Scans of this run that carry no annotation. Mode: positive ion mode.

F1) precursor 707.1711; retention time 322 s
80.948;1, 96.094;1,
107.963;2, 109.100;1,
121.066;1, 177.166;1,
189.167;1, 225.051;2,
285.029;1, 299.061;2,
301.058;2, 303.061;1,
307.267;1, 356.073;1,
357.068;1, 359.028;2,
363.030;1, 369.941;1,
373.089;1, 585.420;1,
691.507;2, 707.170;100

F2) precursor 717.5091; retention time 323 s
141.018;1, 329.245;1,
427.254;1, 429.260;9,
430.267;2, 717.510;100

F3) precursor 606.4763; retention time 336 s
105.070;6, 119.087;7,
121.064;3, 135.077;3,
143.088;5, 144.065;5,
159.119;2, 185.133;6,
203.142;2, 280.301;3,
282.316;58, 283.324;10,
298.311;37, 299.315;7,
322.304;4, 324.327;8,
325.334;2, 368.314;10,
369.317;3, 588.463;11,
589.467;3, 606.475;100

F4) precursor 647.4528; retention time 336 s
95.084;1, 173.078;1,
190.976;1, 293.022;1,
405.185;1, 406.186;1,
423.199;4, 424.194;1,
517.315;2, 535.271;1,
535.325;10, 536.297;1,
536.336;1, 575.788;1,
647.453;100

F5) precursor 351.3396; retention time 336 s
84.081;16, 157.027;13,
166.932;15, 188.033;13,
190.087;11, 195.065;13,
212.033;12, 230.038;9,
269.101;11, 273.151;7,
277.084;7, 282.323;11,
296.330;12, 297.339;8,
333.247;8, 351.338;100

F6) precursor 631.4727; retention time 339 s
80.944;1, 107.977;1,
133.984;1, 158.967;1,
181.945;1, 253.125;1,
293.184;1, 342.861;1,
461.208;1, 464.297;1,
467.101;1, 482.013;1,
482.715;1, 526.763;1,
613.424;1, 631.474;100

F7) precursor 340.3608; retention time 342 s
74.058;2, 88.075;11,
105.070;1, 109.101;2,
110.094;1, 111.114;2,
143.086;1, 146.100;1,
155.089;2, 163.076;1,
163.941;1, 163.964;1,
169.019;1, 185.015;2,
185.799;3, 206.086;2,
229.237;1, 240.282;2,
256.269;2, 281.125;2,
338.835;1, 340.359;100

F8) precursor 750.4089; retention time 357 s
331.144;4, 333.068;3,
387.210;3, 487.181;3,
505.199;2, 653.325;3,
693.351;15, 694.356;5,
695.356;6, 709.383;100,
710.386;40, 711.383;31,
712.391;3

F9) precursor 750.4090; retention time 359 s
147.118;3, 331.148;4,
333.068;3, 387.209;4,
487.188;3, 693.354;15,
694.354;6, 695.355;6,
709.384;100, 710.388;38,
711.386;30, 712.386;4

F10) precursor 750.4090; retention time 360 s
147.116;2, 331.145;4,
333.067;4, 387.209;4,
487.182;4, 693.353;16,
694.356;6, 695.353;6,
709.385;100, 710.389;35,
711.385;32, 712.385;4

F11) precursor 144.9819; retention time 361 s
90.929;5, 98.948;7,
121.967;100, 131.958;17,
132.959;8, 135.926;4

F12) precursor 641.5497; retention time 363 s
88.040;4, 102.055;10,
110.060;10, 116.070;4,
127.088;5, 128.071;9,
183.177;4, 200.200;4,
214.183;6, 226.215;6,
227.211;3, 235.061;2,
240.198;19, 240.232;100,
241.234;13, 255.247;3,
269.256;3, 309.251;8,
345.171;3, 457.406;5,
529.421;3, 641.550;57

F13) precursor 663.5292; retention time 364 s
109.050;5, 122.057;3,
147.129;2, 148.127;3,
192.130;2, 236.162;28,
252.168;2, 279.125;2,
291.239;44, 292.248;6,
295.235;23, 296.237;3,
307.235;13, 308.236;4,
461.369;22, 462.376;6,
478.381;3, 479.380;10,
480.388;4, 549.340;4,
550.352;6, 663.530;100

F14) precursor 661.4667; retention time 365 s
132.989;1, 184.901;1,
236.164;1, 291.241;2,
325.084;1, 373.674;1,
419.204;1, 437.213;6,
438.221;1, 463.387;1,
478.368;1, 479.384;1,
549.338;10, 550.338;1,
661.469;100

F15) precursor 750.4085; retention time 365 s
331.143;3, 333.067;4,
487.183;3, 693.351;16,
694.348;5, 695.357;4,
709.385;100, 710.385;31,
711.384;31, 712.368;2

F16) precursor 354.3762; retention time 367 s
80.052;1, 83.071;3,
86.058;1, 86.905;2,
87.064;2, 96.082;2,
97.087;1, 102.091;2,
116.108;2, 135.111;3,
159.088;1, 188.976;1,
190.005;2, 200.851;1,
215.954;2, 284.304;4,
285.303;1, 287.169;1,
298.314;1, 322.863;2,
336.364;9, 354.375;100

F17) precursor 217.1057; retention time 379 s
76.995;10, 80.948;19,
159.094;15, 190.098;8,
217.106;100

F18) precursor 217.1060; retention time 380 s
80.944;6, 91.033;7,
93.958;9, 103.955;6,
122.903;8, 132.966;15,
148.934;8, 150.914;7,
158.030;5, 158.068;5,
174.104;8, 217.105;100

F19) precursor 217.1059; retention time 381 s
80.947;36, 88.950;4,
115.964;8, 120.989;6,
148.936;7, 175.077;7,
194.992;9, 205.910;5,
217.104;100

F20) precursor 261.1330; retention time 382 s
103.050;4, 107.054;5,
115.964;3, 116.969;4,
121.062;4, 122.924;4,
133.977;3, 142.946;4,
147.085;3, 149.063;7,
156.963;4, 166.963;3,
170.997;11, 176.007;4,
179.107;5, 180.992;6,
194.019;5, 207.024;3,
210.975;4, 228.898;6,
256.891;6, 261.131;100

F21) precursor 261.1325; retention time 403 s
95.046;4, 109.105;5,
115.968;6, 116.968;3,
121.066;5, 121.094;3,
122.919;3, 131.044;3,
133.974;4, 143.092;3,
152.989;12, 160.086;3,
170.994;17, 172.965;3,
174.065;3, 194.012;4,
198.864;3, 211.892;3,
214.954;3, 220.869;4,
228.894;4, 261.131;100

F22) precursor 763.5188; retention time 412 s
101.071;100, 102.073;6,
102.127;26, 103.132;3,
685.443;19, 686.431;5,
763.511;4

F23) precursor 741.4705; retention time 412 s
80.948;4, 251.038;3,
307.109;7, 308.103;3,
327.077;15, 383.140;37,
384.143;7, 439.203;58,
440.204;17, 495.155;2,
495.265;100, 496.272;23,
551.255;3, 551.330;57,
552.332;14, 553.341;3,
607.390;65, 608.397;23,
663.458;92, 664.458;38,
665.469;6, 685.439;7

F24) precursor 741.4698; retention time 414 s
158.965;5, 251.046;10,
307.107;7, 327.081;34,
328.090;9, 383.145;40,
385.154;5, 437.216;5,
439.205;62, 440.208;22,
473.309;18, 495.270;92,
496.266;28, 551.332;47,
552.333;18, 607.393;66,
608.403;25, 609.415;5,
663.454;100, 664.462;19,
665.461;5, 685.445;13

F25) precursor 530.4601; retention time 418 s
79.051;2, 90.974;4,
91.055;4, 93.071;2,
95.086;4, 105.070;46,
106.073;4, 119.086;8,
133.100;3, 158.965;2,
161.132;13, 162.136;2,
187.150;3, 226.952;5,
282.316;91, 283.316;11,
298.311;10, 352.323;2,
370.332;7, 530.459;100

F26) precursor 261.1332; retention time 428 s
105.072;6, 116.965;6,
119.088;6, 121.062;8,
133.066;8, 133.099;6,
144.977;5, 145.069;13,
146.075;7, 149.067;5,
152.986;5, 170.999;16,
172.989;9, 178.996;6,
192.972;9, 194.012;13,
201.046;8, 210.887;7,
218.881;7, 219.134;10,
228.875;5, 261.131;100

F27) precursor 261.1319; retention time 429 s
90.977;3, 92.953;8,
97.089;5, 122.049;4,
128.061;5, 143.947;4,
146.072;4, 152.952;3,
162.978;6, 164.107;4,
170.995;9, 175.151;3,
177.972;5, 179.109;4,
188.067;5, 190.972;3,
210.875;2, 228.898;10,
230.874;9, 246.931;6,
261.130;100

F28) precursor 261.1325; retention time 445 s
91.055;2, 93.074;6,
110.959;3, 116.970;6,
124.971;6, 125.961;3,
151.115;3, 153.942;3,
154.944;4, 159.059;3,
161.060;3, 162.091;3,
170.995;17, 194.019;2,
202.966;4, 220.173;6,
228.836;5, 228.893;3,
235.921;7, 238.005;2,
246.904;2, 261.132;100

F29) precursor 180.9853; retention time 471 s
72.936;18, 72.957;28,
79.020;39, 90.947;77,
95.973;68, 102.914;27,
106.962;15, 108.953;18,
111.970;40, 117.946;19,
122.941;19, 131.973;21,
134.955;23, 136.954;44,
138.940;15, 150.933;17,
152.952;100, 153.962;18,
154.964;27, 157.974;17,
158.924;17, 170.964;36

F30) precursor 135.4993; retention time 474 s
72.934;36, 77.987;60,
79.019;15, 86.004;34,
86.992;65, 87.085;10,
87.109;7, 87.994;7,
90.949;34, 91.948;7,
94.947;9, 94.985;8,
95.008;100, 95.998;63,
100.940;21, 104.015;32,
107.952;9, 108.013;10,
108.958;23, 119.952;8,
125.010;8, 130.967;8

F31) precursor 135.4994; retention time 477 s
70.950;6, 71.927;5,
72.937;51, 76.997;16,
77.987;36, 78.061;6,
79.022;8, 79.052;12,
86.001;47, 86.992;90,
90.947;29, 95.009;100,
95.999;60, 97.004;6,
104.015;36, 106.980;6,
108.011;6, 108.953;10,
120.940;5, 123.977;7,
125.010;11, 125.960;5

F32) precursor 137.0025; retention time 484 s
76.997;3, 77.987;20,
78.017;3, 78.990;5,
86.003;21, 86.930;3,
86.956;3, 86.992;57,
87.929;4, 87.997;7,
94.977;2, 95.009;100,
95.998;77, 97.005;8,
99.006;4, 102.949;3,
104.015;50, 107.000;4,
108.010;6, 116.006;20,
120.963;4, 125.010;8

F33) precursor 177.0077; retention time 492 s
76.995;5, 86.003;23,
86.994;13, 87.997;9,
95.009;100, 96.007;21,
97.007;11, 104.014;57,
105.011;9, 108.001;5,
108.992;3, 109.989;3,
116.007;18, 117.004;11,
117.992;7, 118.999;6,
119.989;3, 125.010;7,
126.011;10, 138.004;4,
146.008;10, 147.006;12

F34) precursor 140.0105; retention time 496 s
78.994;23, 80.993;45,
86.999;17, 88.994;41,
91.041;10, 96.971;12,
96.988;15, 97.007;94,
99.004;100, 104.012;14,
109.009;11, 110.010;35,
111.955;11, 115.014;10,
116.964;9, 117.012;26,
118.983;17, 122.972;19,
122.982;17, 124.966;23,
125.972;46, 127.987;10

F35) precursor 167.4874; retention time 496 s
72.936;11, 78.010;12,
79.020;21, 90.946;22,
97.010;20, 100.002;57,
101.002;24, 101.999;43,
105.917;11, 106.974;17,
108.017;50, 109.008;43,
111.004;21, 119.933;11,
120.983;11, 123.992;13,
134.920;42, 134.957;100,
138.990;11, 150.952;24,
152.932;18, 152.965;43

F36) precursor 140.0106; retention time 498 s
78.013;13, 78.996;89,
80.991;17, 93.977;15,
95.011;19, 97.008;83,
99.004;100, 101.994;16,
104.013;14, 104.959;11,
106.956;10, 109.956;13,
110.010;22, 111.008;15,
111.961;20, 116.967;10,
117.013;11, 124.963;34,
125.971;25, 127.000;10,
127.961;13, 131.998;12

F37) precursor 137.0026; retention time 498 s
77.988;55, 79.006;6,
79.019;6, 86.992;100,
88.996;7, 90.946;6,
95.011;96, 95.096;7,
95.974;5, 95.998;100,
97.002;6, 99.006;6,
104.014;33, 115.981;8,
116.006;22, 118.950;14,
119.973;10, 134.977;3

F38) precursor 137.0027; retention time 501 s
72.989;5, 76.999;6,
77.988;14, 79.019;6,
86.004;15, 86.970;3,
86.993;92, 87.928;4,
95.009;100, 95.999;72,
97.002;9, 99.005;6,
104.015;40, 105.938;2,
106.999;3, 108.011;3,
116.007;15, 117.120;2,
120.022;3, 125.003;4,
128.949;3

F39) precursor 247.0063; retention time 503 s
90.903;10, 99.004;5,
123.004;7, 125.002;19,
125.976;5, 140.996;11,
141.019;4, 143.012;46,
143.983;40, 153.894;12,
154.929;3, 157.009;5,
159.008;100, 168.920;20,
168.991;38, 171.906;17,
185.008;4, 186.928;42,
187.001;80, 188.921;4,
189.916;13, 204.938;6

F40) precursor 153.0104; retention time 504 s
72.935;8, 74.930;5,
78.996;44, 79.020;15,
87.906;8, 90.946;12,
97.008;100, 101.012;9,
104.993;4, 108.990;8,
109.013;11, 110.020;12,
120.943;4, 122.969;8,
123.009;27, 134.920;4,
139.006;7, 140.981;26,
141.014;10, 141.986;6,
142.996;4, 150.950;7

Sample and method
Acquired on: Maxis II HD Bruker q-TOF
Preparation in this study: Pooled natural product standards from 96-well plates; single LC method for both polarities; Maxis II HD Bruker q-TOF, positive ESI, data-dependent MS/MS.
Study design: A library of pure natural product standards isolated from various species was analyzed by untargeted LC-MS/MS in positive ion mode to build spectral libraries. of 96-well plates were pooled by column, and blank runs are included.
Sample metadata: material: pooled natural product standards; run type: standard
Dataset: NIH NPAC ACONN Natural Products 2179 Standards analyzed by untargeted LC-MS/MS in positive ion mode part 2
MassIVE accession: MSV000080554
